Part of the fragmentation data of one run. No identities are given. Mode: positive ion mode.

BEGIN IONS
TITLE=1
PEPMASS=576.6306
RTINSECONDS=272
169.1338 16
197.1291 30
233.1281 46
234.1315 15
261.1224 100
262.1268 16
296.1973 41
360.1903 57
413.2728 34
459.2596 13
END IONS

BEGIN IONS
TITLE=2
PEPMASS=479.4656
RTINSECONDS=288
217.0960 4
217.1536 14
218.0798 3
233.1677 4
235.1079 100
236.1104 16
263.1028 60
363.1795 5
END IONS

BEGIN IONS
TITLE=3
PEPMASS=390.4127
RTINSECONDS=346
186.0911 16
187.0946 4
231.1133 100
232.1155 13
279.1732 5
280.1716 4
END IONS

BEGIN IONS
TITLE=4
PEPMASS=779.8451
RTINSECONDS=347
231.1124 100
232.1163 17
259.1077 59
260.1108 8
279.1698 16
345.1946 4
372.1895 14
373.1920 5
390.2011 45
391.2040 12
END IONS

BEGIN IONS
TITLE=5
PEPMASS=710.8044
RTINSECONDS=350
240.1717 22
268.1660 14
351.2010 37
379.1971 51
464.2845 100
465.2878 18
492.2796 57
493.2836 17
563.3523 14
591.3486 10
END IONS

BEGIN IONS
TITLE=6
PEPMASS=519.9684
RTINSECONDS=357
216.1404 4
233.1650 10
234.1691 3
261.1599 100
262.1622 12
END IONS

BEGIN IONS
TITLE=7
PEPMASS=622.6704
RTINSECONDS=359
201.1233 63
202.1289 10
229.1179 74
230.1226 11
279.1707 10
309.1065 8
344.1439 100
345.1490 19
429.2371 9
457.2252 8
END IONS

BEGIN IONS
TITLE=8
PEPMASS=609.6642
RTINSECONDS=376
240.1700 31
268.1663 38
328.2220 42
351.2016 62
379.1964 100
380.1993 23
385.2432 34
464.2844 97
465.2872 41
492.2791 23
END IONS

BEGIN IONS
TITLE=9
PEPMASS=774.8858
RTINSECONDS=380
187.1076 10
201.1240 9
229.1196 29
247.1439 9
376.1858 100
377.1893 36
447.2569 12
475.2538 87
476.2554 26
588.3345 13
END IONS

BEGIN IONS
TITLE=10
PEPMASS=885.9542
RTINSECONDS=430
187.1071 17
300.1917 13
459.2217 33
460.2245 15
487.2159 100
488.2200 37
558.2901 20
586.2841 88
587.2887 44
699.3677 26
END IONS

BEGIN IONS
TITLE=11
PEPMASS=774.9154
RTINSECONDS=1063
252.2349 15
270.2425 100
271.2448 20
288.2518 19
440.3714 17
441.3761 12
458.3787 6
459.3849 6
628.5131 6
629.5087 7
END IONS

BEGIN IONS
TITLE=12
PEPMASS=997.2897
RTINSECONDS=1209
297.0824 19
299.0624 21
341.0171 33
355.0686 100
356.0693 56
357.0684 19
371.0990 59
372.1010 21
373.0981 17
429.0862 34
END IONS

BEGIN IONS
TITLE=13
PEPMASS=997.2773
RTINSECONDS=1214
281.0507 14
285.0098 14
299.0604 22
341.0157 17
355.0690 100
356.0694 45
357.0660 28
371.1001 48
372.1020 25
429.0877 32
END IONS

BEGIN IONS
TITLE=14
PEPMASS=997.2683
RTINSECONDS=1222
281.0506 18
297.0829 12
341.0163 18
355.0686 100
356.0685 35
357.0671 21
359.0274 13
371.0999 52
372.1010 17
429.0876 27
END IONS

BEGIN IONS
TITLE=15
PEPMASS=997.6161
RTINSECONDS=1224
281.0495 21
299.0615 22
341.0157 29
355.0686 100
356.0694 38
357.0678 20
371.0999 50
373.0970 21
429.0868 41
445.1196 25
END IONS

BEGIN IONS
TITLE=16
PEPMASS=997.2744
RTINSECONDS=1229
281.0499 23
341.0154 33
355.0688 100
356.0699 37
357.0679 19
371.0995 53
373.0989 20
429.0871 38
430.0890 17
445.1176 21
END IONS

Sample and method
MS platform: maXis 4G
Run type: blank
Title: Sorangium cellulosum So ce38 and So ceGT47, various media, auto-MS2 and SPL-MS2
